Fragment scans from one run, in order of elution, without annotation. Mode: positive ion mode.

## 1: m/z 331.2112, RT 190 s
{"mz": [331.208, 149.059, 237.035, 250.046, 329.183, 233.983, 183.187, 214.998, 197.074, 264.062, 221.064, 329.115, 151.098, 214.085, 245.043, 309.184, 264.966, 307.930, 323.002, 240.974, 253.026, 166.067, 230.926, 270.995, 271.232, 170.016, 262.966, 307.211, 314.286], "I": [999, 191, 155, 155, 155, 122, 100, 83, 75, 72, 69, 69, 64, 64, 64, 64, 61, 61, 61, 55, 55, 53, 53, 53, 53, 50, 50, 47, 44]}

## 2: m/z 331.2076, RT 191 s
{"mz": [331.207, 149.060, 163.038, 271.181, 263.090, 269.099, 201.126, 237.098, 283.261, 293.177, 89.058, 266.944, 200.101, 313.201, 129.098, 329.103, 164.985, 270.143, 283.917, 195.021, 329.192, 234.971, 140.071], "I": [999, 524, 151, 89, 86, 86, 76, 76, 70, 68, 65, 65, 63, 63, 55, 55, 52, 52, 52, 50, 47, 44, 42]}

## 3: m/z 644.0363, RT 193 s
{"mz": [641.011, 602.020, 472.650, 545.282, 255.017, 177.052, 187.146, 635.703, 642.078, 137.066, 165.052, 243.176, 349.118, 463.668, 497.318, 503.319, 538.096, 569.723, 384.115, 521.121, 631.512, 465.744, 597.956, 622.052, 447.039, 497.143, 571.529, 164.041, 229.073, 309.021, 474.956, 503.605, 519.860, 561.058, 159.028, 619.209], "I": [999, 840, 556, 522, 511, 431, 409, 409, 340, 329, 329, 329, 329, 329, 329, 329, 329, 318, 306, 306, 306, 295, 295, 295, 284, 284, 284, 272, 272, 272, 272, 272, 272, 272, 261, 261]}

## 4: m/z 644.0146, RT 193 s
{"mz": [644.014, 641.016, 473.187, 204.098, 239.015, 622.027, 192.010, 282.024, 601.986, 576.912, 308.033, 383.146, 317.062, 377.092, 537.220, 208.082, 226.151, 529.960, 621.016, 640.981, 641.524, 518.685, 526.635, 537.917, 574.075, 366.144, 283.267, 344.169, 359.236, 251.155, 393.973, 582.432, 595.694, 624.036], "I": [999, 67, 58, 42, 40, 39, 38, 38, 37, 36, 35, 35, 33, 33, 33, 32, 31, 31, 31, 31, 31, 30, 30, 29, 29, 28, 27, 27, 27, 26, 26, 26, 26, 26]}

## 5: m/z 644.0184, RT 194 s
{"mz": [644.010, 641.006, 602.023, 641.495, 459.696, 203.003, 496.025, 312.932, 457.855, 221.141, 300.035, 592.593, 639.994, 555.399, 166.058, 178.142, 246.015, 494.583, 136.079, 258.019, 480.000, 178.062, 191.949, 354.955, 503.662, 529.268, 614.349, 634.664, 641.982, 156.116, 169.010, 235.013, 540.014, 604.824, 642.271, 206.105], "I": [999, 185, 71, 52, 51, 44, 44, 39, 38, 36, 36, 36, 36, 35, 32, 32, 32, 32, 31, 31, 31, 29, 29, 29, 29, 29, 29, 29, 29, 28, 28, 28, 28, 28, 28, 27]}

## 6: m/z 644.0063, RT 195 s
{"mz": [644.012, 641.002, 602.020, 641.511, 381.071, 464.290, 603.037, 623.091, 582.007, 491.591, 313.116, 177.060, 228.975, 163.039, 441.962, 510.941, 632.307, 226.086, 291.054, 598.462, 340.223, 440.978, 606.735, 573.943, 215.019, 239.101, 273.115, 310.028, 446.111, 621.736, 183.058, 577.120, 155.006, 361.009, 364.437, 395.013], "I": [999, 103, 74, 60, 56, 43, 42, 42, 41, 39, 39, 35, 32, 31, 31, 28, 28, 27, 27, 27, 26, 26, 26, 25, 24, 24, 24, 24, 24, 24, 23, 23, 23, 23, 23, 23]}

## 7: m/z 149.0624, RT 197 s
{"mz": [149.060, 105.032, 106.005, 130.086, 97.026, 122.013, 130.999, 118.032, 81.047, 90.903, 89.036], "I": [999, 133, 102, 102, 99, 95, 85, 65, 58, 58, 55]}

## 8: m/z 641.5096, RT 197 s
{"mz": [602.028, 410.088, 622.026, 364.083, 467.101, 238.036, 226.924, 131.028, 357.127, 619.986, 383.074, 208.028, 275.102, 491.577, 607.887, 377.018, 256.958, 477.931, 514.123, 331.978, 382.739, 494.354, 611.113, 562.020, 603.136, 153.065, 181.957, 233.039, 267.917, 459.203, 531.205, 631.462, 631.494, 639.035, 278.088, 463.036], "I": [999, 829, 754, 735, 716, 679, 659, 603, 603, 603, 565, 547, 547, 547, 547, 528, 509, 509, 509, 471, 471, 471, 471, 452, 452, 434, 434, 434, 434, 434, 434, 434, 434, 434, 415, 415]}

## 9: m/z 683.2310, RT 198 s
{"mz": [683.232, 189.053, 458.154, 459.162, 655.232, 653.214, 163.039, 536.146, 633.639, 357.964, 190.052, 647.324, 179.074, 292.099, 476.150, 460.179, 628.671, 111.046, 400.985, 416.146, 595.686, 443.129, 537.116, 232.076, 540.961, 622.014, 517.005, 175.037, 414.990, 418.843, 494.720, 167.958, 275.077, 359.109, 533.230, 583.239], "I": [999, 247, 167, 157, 148, 143, 116, 109, 102, 92, 87, 85, 82, 82, 80, 77, 77, 75, 75, 75, 75, 73, 73, 70, 70, 70, 68, 65, 63, 63, 63, 60, 60, 60, 58, 58]}

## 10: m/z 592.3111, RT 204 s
{"mz": [343.168, 344.161, 163.039, 136.081, 345.170, 265.156, 165.048, 290.992, 258.932, 212.940, 224.142, 589.718, 494.748, 458.982, 498.013, 570.367, 571.016, 110.069, 260.879, 382.013, 462.163, 529.240, 448.678, 589.317, 279.128, 336.057, 392.197, 571.768, 276.989, 343.026, 420.485, 447.197, 223.115, 313.112, 337.209, 414.815], "I": [999, 320, 174, 123, 118, 109, 107, 101, 98, 84, 84, 84, 81, 79, 79, 79, 79, 76, 76, 76, 76, 76, 73, 73, 70, 70, 70, 70, 67, 67, 67, 67, 65, 65, 65, 65]}

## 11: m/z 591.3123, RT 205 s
{"mz": [343.166, 591.320, 466.230, 589.310, 452.259, 344.167, 228.132, 549.142, 313.047, 363.145, 301.107, 333.957, 283.136, 534.939, 483.898, 177.056, 332.154, 407.067, 452.906, 419.178, 429.101, 502.269, 539.747, 155.068, 248.904, 284.933, 465.223, 511.943, 162.055, 452.116, 476.652, 482.986, 489.587, 491.889, 556.161, 570.838], "I": [999, 639, 146, 130, 105, 95, 76, 74, 72, 68, 64, 64, 62, 62, 58, 55, 55, 55, 53, 51, 51, 51, 51, 49, 49, 49, 49, 49, 47, 47, 47, 47, 47, 47, 47, 47]}

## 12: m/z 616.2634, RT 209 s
{"mz": [245.936, 393.971, 540.008, 247.934, 246.921, 331.951, 287.947, 329.956, 477.988, 413.977, 475.993, 274.929, 289.942, 267.940, 265.947, 243.940, 227.924, 248.917, 311.950, 212.913, 285.956, 204.972, 291.938, 290.925, 558.017, 455.979, 268.920, 391.976, 373.966, 254.927, 185.951, 353.957, 309.947, 351.957, 249.938, 311.983], "I": [999, 885, 885, 873, 813, 702, 651, 559, 559, 490, 484, 449, 446, 430, 420, 417, 382, 379, 364, 345, 335, 319, 319, 285, 278, 272, 262, 256, 253, 240, 234, 234, 209, 205, 193, 193]}

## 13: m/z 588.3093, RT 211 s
{"mz": [343.167, 442.270, 588.304, 206.116, 443.277, 586.050, 344.169, 345.163, 466.229, 427.888, 424.253, 269.131, 83.064, 503.472, 221.139, 169.019, 277.176, 312.994, 392.209, 540.160, 180.105, 457.050, 533.174, 407.092, 442.974, 147.042, 278.125, 501.154, 95.086, 140.068, 149.054, 450.227, 481.057, 482.131, 402.465, 160.129], "I": [999, 474, 167, 165, 159, 121, 111, 95, 84, 68, 66, 56, 50, 50, 49, 47, 47, 46, 45, 45, 42, 42, 42, 41, 41, 39, 39, 39, 38, 38, 38, 38, 38, 38, 37, 35]}

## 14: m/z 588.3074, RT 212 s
{"mz": [343.164, 206.118, 442.270, 586.052, 344.173, 220.131, 339.219, 425.242, 536.211, 277.192, 443.274, 425.273, 328.975, 466.230, 424.302, 271.103, 292.201, 379.106, 426.177, 426.253, 245.956, 284.116, 340.068, 358.138, 242.128, 297.075, 467.245, 166.077, 335.141, 490.973, 158.009, 168.110, 177.056, 245.169, 283.145, 285.946], "I": [999, 461, 148, 119, 109, 64, 57, 52, 49, 47, 46, 44, 40, 38, 37, 36, 36, 36, 36, 36, 34, 34, 34, 34, 33, 33, 33, 32, 32, 32, 31, 31, 31, 31, 31, 31]}

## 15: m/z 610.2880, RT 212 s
{"mz": [610.287, 431.060, 584.562, 335.777, 542.048, 590.270, 313.164, 91.056, 416.045, 531.142, 590.816, 607.315, 248.954, 146.058, 155.124, 291.183, 431.333, 164.052, 212.067, 429.726, 503.164, 85.028, 151.044, 183.155, 206.898, 227.109, 372.045, 421.997, 395.298, 438.707, 480.175, 608.068, 119.050, 136.075, 243.087, 369.013], "I": [999, 363, 339, 322, 281, 281, 272, 248, 248, 239, 239, 239, 231, 223, 223, 223, 223, 215, 206, 206, 206, 198, 198, 198, 190, 190, 190, 190, 182, 182, 182, 182, 173, 173, 173, 165]}

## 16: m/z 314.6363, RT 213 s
{"mz": [149.062, 241.105, 105.031, 107.052, 250.112, 152.079, 222.057, 291.179, 176.906, 184.083, 193.089, 150.066, 266.973, 134.031, 224.197, 242.145, 236.090, 266.928, 86.097, 189.083, 204.964, 251.143, 193.030, 197.010, 197.082, 268.951, 173.031, 133.087, 243.846, 253.117, 148.072, 205.086, 212.021, 261.069, 209.121], "I": [999, 232, 131, 124, 108, 103, 98, 83, 81, 76, 76, 73, 73, 71, 68, 66, 61, 61, 58, 58, 55, 55, 53, 53, 53, 53, 50, 45, 45, 45, 43, 43, 43, 43, 40]}

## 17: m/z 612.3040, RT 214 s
{"mz": [612.306, 449.196, 331.965, 110.068, 128.037, 177.053, 424.520, 469.132, 546.984, 505.018, 165.123, 337.097, 524.911, 377.027, 172.948, 436.991, 208.962, 321.904, 343.060, 443.163, 583.683, 132.083, 444.965, 486.080, 600.141, 163.045, 311.990, 364.055, 522.482, 574.001, 185.051, 403.170, 477.273, 507.087, 338.099, 387.118], "I": [999, 143, 110, 101, 101, 101, 97, 97, 97, 94, 91, 91, 91, 88, 84, 84, 81, 81, 81, 81, 81, 78, 78, 78, 78, 75, 75, 75, 75, 75, 71, 71, 71, 71, 68, 68]}

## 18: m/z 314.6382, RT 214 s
{"mz": [149.059, 150.062, 278.959, 107.050, 109.097, 281.981, 116.075, 285.078, 264.130, 227.120, 242.103, 149.020, 138.941, 160.070, 217.077, 268.089, 105.042, 251.070, 233.106, 248.881, 303.101, 133.065, 81.070, 105.030, 130.930, 206.085, 253.177, 263.077, 110.070, 202.995, 217.967, 249.005, 281.041, 297.233, 215.032, 282.959], "I": [999, 276, 132, 130, 101, 101, 95, 92, 89, 86, 86, 81, 78, 78, 78, 75, 72, 72, 66, 66, 66, 63, 60, 58, 58, 58, 58, 58, 55, 55, 55, 55, 55, 55, 52, 49]}

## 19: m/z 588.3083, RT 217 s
{"mz": [343.165, 344.168, 442.267, 588.306, 206.119, 443.281, 466.233, 424.261, 269.126, 147.044, 586.053, 164.076, 558.022, 277.198, 285.161, 334.078, 345.167, 212.124, 223.125, 468.252, 158.932, 248.103, 283.143, 310.179, 225.139, 337.215, 394.185, 535.168, 183.797, 475.976, 456.682, 465.226, 180.109, 266.937, 393.991, 467.244], "I": [999, 175, 166, 119, 108, 56, 44, 39, 35, 34, 33, 28, 27, 26, 24, 21, 20, 20, 19, 19, 17, 17, 17, 16, 15, 15, 15, 15, 15, 15, 14, 14, 14, 14, 14, 14]}

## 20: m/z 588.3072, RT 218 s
{"mz": [343.165, 344.170, 442.264, 180.101, 206.118, 466.233, 467.253, 465.224, 278.195, 147.041, 443.271, 164.072, 269.124, 211.126, 425.273, 583.322, 283.142, 182.116, 324.944, 352.091, 257.135, 544.932, 331.202, 554.421, 586.037, 392.207, 501.657, 246.919, 550.253, 225.143, 330.148, 443.404, 379.036, 407.048, 442.210, 467.189], "I": [999, 137, 56, 40, 40, 40, 35, 34, 32, 31, 30, 24, 22, 20, 19, 19, 16, 15, 15, 15, 14, 14, 14, 14, 14, 13, 13, 13, 13, 12, 12, 12, 11, 11, 11, 11]}

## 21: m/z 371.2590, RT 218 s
{"mz": [371.255, 138.985, 355.237, 265.944, 285.942, 211.153, 338.023, 306.915, 284.019, 236.923, 143.087, 318.007, 289.993, 291.943, 256.182, 247.168, 299.037, 239.063, 287.947, 109.097, 118.995, 124.037, 301.011, 253.176, 315.999, 123.084, 339.242], "I": [999, 614, 614, 554, 518, 493, 493, 470, 457, 421, 409, 409, 397, 397, 373, 361, 361, 349, 337, 325, 325, 325, 325, 313, 313, 301, 301]}

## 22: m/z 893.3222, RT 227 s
{"mz": [893.320, 668.245, 189.053, 443.169, 669.248, 444.175, 428.144, 414.131, 457.180, 653.227, 190.058, 670.228, 471.169, 429.157, 248.061, 413.145, 219.065, 202.065, 232.072, 607.264, 824.806, 414.167, 458.196, 485.180, 416.127, 415.139, 176.039, 863.295, 622.040, 671.293, 245.034, 444.082, 487.146, 274.005, 424.909, 430.143], "I": [999, 503, 268, 202, 175, 108, 89, 83, 59, 55, 51, 35, 28, 27, 26, 26, 26, 24, 24, 23, 22, 22, 21, 20, 19, 19, 18, 17, 17, 16, 15, 15, 15, 15, 15, 15]}

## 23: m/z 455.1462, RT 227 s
{"mz": [455.152, 208.074, 181.047, 227.017, 162.036, 180.075, 440.143, 204.057, 177.046, 136.036, 166.066, 191.010, 229.038, 259.050, 326.100, 384.855, 382.197, 219.060, 99.981, 132.106, 222.025, 255.065, 260.116, 365.075, 357.071, 329.880, 334.108, 420.780, 167.065, 209.068, 220.986, 284.979, 206.094, 217.013, 341.113, 409.489], "I": [999, 148, 146, 130, 108, 106, 102, 97, 93, 88, 88, 88, 86, 84, 77, 77, 75, 73, 71, 71, 71, 71, 71, 71, 69, 66, 66, 64, 62, 62, 62, 62, 60, 60, 60, 60]}

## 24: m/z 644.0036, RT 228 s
{"mz": [644.008, 641.007, 482.123, 510.787, 414.003, 579.100, 341.225, 317.067, 351.033, 641.600, 206.964, 502.117, 334.028, 380.117, 549.039, 353.975, 572.884, 251.049, 274.868, 479.991, 641.510, 191.102, 266.051, 203.098, 243.935, 329.057, 454.938, 502.230, 642.004, 329.669, 344.245, 359.221, 607.482, 628.199, 183.061, 367.655], "I": [999, 310, 117, 117, 109, 109, 103, 98, 98, 95, 93, 90, 87, 87, 87, 82, 82, 76, 76, 76, 76, 71, 71, 68, 68, 68, 68, 68, 68, 65, 65, 65, 65, 65, 63, 63]}

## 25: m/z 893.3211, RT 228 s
{"mz": [893.320, 668.246, 189.053, 443.168, 669.252, 428.145, 444.172, 457.185, 414.126, 668.189, 246.087, 290.107, 670.267, 231.062, 471.169, 654.230, 485.183, 412.149, 415.123, 190.057, 429.151, 458.193, 815.642, 668.117, 670.217, 519.376, 445.174, 217.056, 457.143, 667.227, 882.554, 734.737, 239.074, 413.159, 457.220, 175.053], "I": [999, 412, 239, 208, 123, 72, 72, 51, 44, 37, 33, 31, 30, 26, 25, 24, 23, 22, 22, 20, 19, 19, 19, 18, 18, 18, 17, 17, 17, 17, 16, 15, 15, 15, 15, 14]}

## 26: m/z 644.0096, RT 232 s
{"mz": [644.010, 641.002, 373.972, 602.023, 641.054, 641.789, 290.950, 298.001, 310.120, 470.513, 640.505, 141.069, 324.037, 465.298, 124.073, 270.945, 563.253, 102.068, 382.948, 446.907, 573.142, 223.961, 348.243, 168.976, 359.994, 453.927, 603.595, 415.317, 364.896, 634.345, 159.031, 305.211, 359.271, 563.489, 603.034, 134.094], "I": [999, 156, 121, 104, 74, 64, 60, 60, 60, 60, 60, 57, 57, 57, 54, 54, 54, 52, 52, 52, 52, 50, 50, 48, 48, 48, 48, 47, 45, 45, 43, 43, 43, 43, 43, 41]}

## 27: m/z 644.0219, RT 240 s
{"mz": [641.007, 588.451, 602.024, 305.086, 547.438, 572.694, 640.715, 124.084, 209.980, 222.959, 250.991, 255.112, 163.037, 591.262, 441.005, 473.067, 326.910, 383.200, 472.055, 543.665, 591.015, 90.054, 257.098, 349.176, 401.934, 641.766, 295.193, 420.994, 429.223, 523.565, 637.983, 270.048, 293.079, 555.010, 557.610, 201.040], "I": [999, 500, 500, 458, 447, 427, 416, 406, 395, 395, 395, 354, 333, 323, 302, 302, 291, 291, 291, 291, 291, 281, 281, 281, 281, 271, 260, 260, 260, 260, 260, 250, 250, 250, 239, 229]}

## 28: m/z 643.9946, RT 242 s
{"mz": [641.010, 602.039, 641.496, 177.055, 440.158, 494.368, 315.131, 334.123, 512.072, 170.099, 542.846, 582.670, 518.037, 639.391, 337.096, 257.029, 503.192, 110.071, 133.077, 160.076, 269.098, 167.021, 482.942, 83.087, 332.997, 350.032, 535.228, 570.450, 641.983, 264.203, 312.842, 321.167, 369.142, 581.187, 161.086, 174.056], "I": [999, 395, 395, 312, 250, 250, 236, 236, 229, 222, 222, 222, 208, 208, 201, 194, 194, 180, 180, 180, 180, 173, 173, 166, 166, 166, 166, 166, 166, 159, 159, 159, 159, 159, 153, 153]}

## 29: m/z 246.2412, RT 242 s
{"mz": [246.241, 88.065, 207.017, 227.115, 131.003, 203.940, 85.031, 186.989, 224.970, 181.986, 175.026, 228.232, 219.974], "I": [999, 109, 85, 82, 80, 77, 68, 68, 68, 62, 59, 53, 50]}

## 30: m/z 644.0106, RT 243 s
{"mz": [644.009, 641.001, 602.014, 124.081, 641.498, 566.334, 126.102, 603.039, 635.071, 478.441, 609.778, 486.464, 545.897, 252.914, 167.107, 189.104, 216.089, 245.085, 313.131, 602.820, 177.116, 199.067, 384.044, 89.060, 115.038, 170.976, 457.077, 568.973, 582.982, 146.981, 432.299, 583.086, 359.273, 397.944, 576.723, 641.249], "I": [999, 201, 86, 76, 75, 73, 68, 59, 59, 55, 54, 51, 51, 48, 46, 46, 46, 46, 46, 44, 43, 43, 43, 41, 41, 41, 41, 41, 41, 40, 40, 40, 38, 38, 38, 38]}

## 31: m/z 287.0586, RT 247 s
{"mz": [287.056, 265.027, 178.949, 283.088, 119.003, 128.064, 173.058, 181.038, 201.009, 241.035, 84.078, 190.078, 130.894, 194.024, 200.091, 260.948, 153.016, 258.926, 216.031, 270.191, 204.982, 208.142, 231.064, 165.019, 237.074], "I": [999, 129, 78, 78, 75, 63, 63, 63, 63, 61, 58, 56, 53, 53, 53, 53, 51, 51, 49, 46, 41, 41, 41, 39, 39]}

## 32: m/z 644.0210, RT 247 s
{"mz": [602.024, 588.349, 640.996, 456.515, 540.747, 341.289, 254.137, 177.051, 603.924, 605.171, 131.072, 637.883, 641.875, 175.104, 297.058, 376.820, 428.062, 163.039, 234.123, 365.196, 640.952, 642.149, 290.305, 332.028, 311.944, 393.209, 133.102, 548.142, 245.117, 439.457, 484.146, 580.615, 205.008, 263.071, 342.307, 506.431], "I": [999, 611, 583, 555, 514, 500, 486, 472, 472, 458, 444, 444, 444, 416, 416, 416, 402, 389, 389, 389, 389, 389, 375, 375, 361, 361, 347, 347, 333, 333, 333, 333, 319, 319, 319, 319]}

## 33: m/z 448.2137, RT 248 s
{"mz": [321.102, 330.108, 312.096, 329.200, 311.185, 321.059, 147.062, 129.056, 293.180, 358.345, 330.204, 85.033, 310.173, 314.062, 321.184, 271.046, 207.020, 238.094, 348.221, 149.028, 257.116, 331.100, 203.026, 85.018, 305.047, 86.034, 161.012, 167.001, 205.036, 136.076, 159.064, 360.809, 201.119, 111.047, 136.006, 363.026], "I": [999, 770, 441, 288, 168, 165, 160, 134, 134, 131, 128, 116, 116, 113, 113, 107, 105, 105, 105, 99, 99, 96, 93, 90, 87, 84, 84, 84, 84, 81, 81, 81, 78, 75, 75, 75]}

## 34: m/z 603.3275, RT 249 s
{"mz": [161.060, 133.066, 603.326, 206.123, 177.114, 277.197, 554.689, 341.314, 118.041, 454.272, 185.139, 550.763, 118.085, 193.108, 207.792, 340.241, 543.822, 564.417, 214.109, 499.404, 556.634, 232.116, 259.205, 335.085, 512.965, 601.223, 437.259, 571.618, 215.179, 239.065, 289.165, 517.015, 128.985, 137.985, 297.935, 564.132], "I": [999, 528, 411, 345, 229, 229, 219, 215, 210, 201, 191, 182, 173, 173, 168, 163, 163, 163, 154, 154, 154, 149, 149, 149, 145, 145, 140, 140, 135, 135, 135, 135, 126, 126, 126, 126]}

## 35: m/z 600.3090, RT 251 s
{"mz": [454.269, 277.192, 600.302, 161.061, 436.257, 124.081, 162.061, 147.046, 221.131, 455.274, 133.062, 218.118, 226.884, 133.088, 189.012, 371.200, 549.314, 102.069, 206.118, 336.940, 437.299, 506.619, 437.266, 488.214, 91.053, 540.438, 596.170, 207.125, 298.106, 555.681, 180.102, 341.027, 431.108, 298.054, 513.854, 581.977], "I": [999, 432, 426, 413, 229, 225, 200, 197, 185, 175, 163, 150, 147, 144, 125, 125, 119, 116, 116, 116, 116, 116, 113, 110, 103, 103, 103, 100, 100, 100, 97, 97, 97, 94, 94, 94]}

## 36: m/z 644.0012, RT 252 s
{"mz": [644.004, 279.840, 584.975, 354.970, 177.102, 205.080, 640.964, 581.008, 633.502, 437.231, 559.193, 620.651, 491.557, 206.975, 332.731, 100.948, 146.093, 190.085, 358.005, 515.603, 594.204, 352.101, 480.266, 574.020, 356.168, 415.311, 624.329, 640.746, 641.506, 95.085, 307.951, 349.124, 358.849, 499.811, 582.018, 234.929], "I": [999, 131, 128, 115, 106, 106, 101, 96, 93, 90, 87, 87, 82, 79, 79, 76, 76, 76, 76, 76, 76, 74, 74, 74, 71, 71, 71, 71, 71, 68, 68, 68, 68, 68, 68, 65]}

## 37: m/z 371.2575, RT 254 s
{"mz": [371.253, 353.255, 248.921, 246.918, 348.432, 350.331, 191.100, 355.959, 197.133, 297.709, 357.115, 339.009, 335.234, 338.008, 275.185, 349.003, 185.128, 338.295, 196.124, 254.226, 325.654, 120.078, 175.114, 285.946, 309.945, 313.945, 269.186, 316.904, 336.683, 348.002, 195.142, 279.933], "I": [999, 798, 424, 367, 345, 345, 338, 338, 302, 302, 302, 288, 280, 273, 266, 266, 251, 244, 237, 237, 237, 230, 230, 230, 230, 230, 223, 223, 223, 223, 216, 216]}

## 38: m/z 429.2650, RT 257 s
{"mz": [427.221, 295.909, 339.230, 352.094, 293.078, 159.032, 228.948, 339.689, 361.983, 164.100, 367.081, 304.192, 135.060, 254.963, 328.924, 337.034, 202.046, 238.991, 374.077, 394.975, 367.863, 420.999, 183.950, 364.056, 394.130, 149.060, 219.017, 271.917, 300.211, 192.062, 216.949, 234.041, 239.178, 301.078, 396.023, 412.255], "I": [999, 767, 607, 589, 571, 517, 517, 517, 517, 500, 500, 482, 464, 464, 464, 464, 446, 446, 446, 446, 428, 428, 411, 411, 411, 393, 393, 393, 393, 375, 375, 375, 375, 375, 375, 375]}

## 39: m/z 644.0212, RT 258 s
{"mz": [641.003, 177.111, 642.012, 623.011, 632.032, 251.812, 320.179, 545.885, 272.828, 591.281, 89.059, 578.192, 281.865, 552.103, 374.952, 641.880, 220.114, 168.093, 251.077, 633.831, 145.020, 146.094, 558.246, 223.073, 391.150, 525.826, 226.016, 291.018, 403.132, 474.885, 80.054, 144.080, 230.115, 355.208, 577.412, 590.320], "I": [999, 572, 504, 466, 466, 456, 437, 437, 427, 427, 417, 407, 398, 388, 369, 369, 340, 330, 330, 330, 320, 320, 320, 310, 310, 301, 291, 291, 291, 291, 281, 281, 281, 281, 281, 281]}

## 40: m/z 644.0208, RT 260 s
{"mz": [644.012, 89.061, 177.057, 610.294, 641.002, 602.023, 208.133, 177.115, 315.168, 641.364, 166.088, 250.983, 512.063, 87.094, 181.086, 214.167, 271.130, 325.400, 602.097, 621.058, 177.022, 221.144, 379.053, 402.979, 468.291, 483.024, 583.010, 145.029, 207.060, 495.979, 576.247, 579.128, 248.988, 358.008, 536.308, 544.101], "I": [999, 170, 98, 88, 82, 75, 71, 66, 64, 63, 61, 59, 59, 57, 54, 54, 50, 50, 50, 50, 48, 48, 48, 48, 48, 46, 46, 45, 45, 45, 45, 45, 43, 43, 43, 43]}

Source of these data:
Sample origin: Homo sapiens
Acquired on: impact
Preparation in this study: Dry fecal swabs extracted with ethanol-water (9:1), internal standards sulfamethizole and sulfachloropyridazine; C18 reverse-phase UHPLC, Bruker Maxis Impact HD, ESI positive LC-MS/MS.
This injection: extract: ethanol-water (9:1); time: day 24; clinical group: healthy; method: C18 reverse phase, ESI positive, Maxis Impact HD; material: feces
Title: Malawi Legume Study
Accession: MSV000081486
